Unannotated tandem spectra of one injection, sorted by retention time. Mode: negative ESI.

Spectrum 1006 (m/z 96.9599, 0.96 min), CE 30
mz,intensity
96.960,999

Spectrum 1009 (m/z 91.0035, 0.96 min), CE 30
mz,intensity
44.998,999

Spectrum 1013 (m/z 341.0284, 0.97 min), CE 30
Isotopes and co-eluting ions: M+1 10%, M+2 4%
mz,intensity
96.960,999
167.021,55

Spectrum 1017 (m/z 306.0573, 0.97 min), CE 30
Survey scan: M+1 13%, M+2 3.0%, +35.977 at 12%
mz,intensity
61.988,999

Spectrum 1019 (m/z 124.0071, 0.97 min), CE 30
mz,intensity
79.957,76
124.007,999

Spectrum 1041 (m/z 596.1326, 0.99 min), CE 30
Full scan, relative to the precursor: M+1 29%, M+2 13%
mz,intensity
180.066,53
307.001,162
325.012,82
415.058,999
416.061,40

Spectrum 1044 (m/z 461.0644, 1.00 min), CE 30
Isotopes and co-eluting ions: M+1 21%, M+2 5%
mz,intensity
189.995,60
234.993,60
236.001,176
251.996,139
279.007,62
279.991,130
298.001,73
307.002,276
325.012,110
415.059,999

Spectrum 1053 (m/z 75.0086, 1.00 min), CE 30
mz,intensity
47.014,10
72.993,15
75.009,999

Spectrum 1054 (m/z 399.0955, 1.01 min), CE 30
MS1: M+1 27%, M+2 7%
mz,intensity
171.006,91
180.066,999
218.022,235

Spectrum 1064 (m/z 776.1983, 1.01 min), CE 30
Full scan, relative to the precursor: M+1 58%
mz,intensity
219.983,41
234.993,938
308.009,109
415.059,160
416.067,999
417.070,41

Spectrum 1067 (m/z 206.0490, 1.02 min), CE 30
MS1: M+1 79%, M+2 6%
mz,intensity
119.017,467
120.012,999
161.046,42
206.049,46

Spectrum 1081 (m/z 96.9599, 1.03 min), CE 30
mz,intensity
96.960,999

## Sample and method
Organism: Mus musculus
Instrument: Thermo Orbitrap Exploris 120
Time: 8 weeks
Strain: C57BL/6J
Treatment: saline control (gavage)
Dose: 0 mg/kg
Material: ileal contents
Extract: 80% methanol-water
Title: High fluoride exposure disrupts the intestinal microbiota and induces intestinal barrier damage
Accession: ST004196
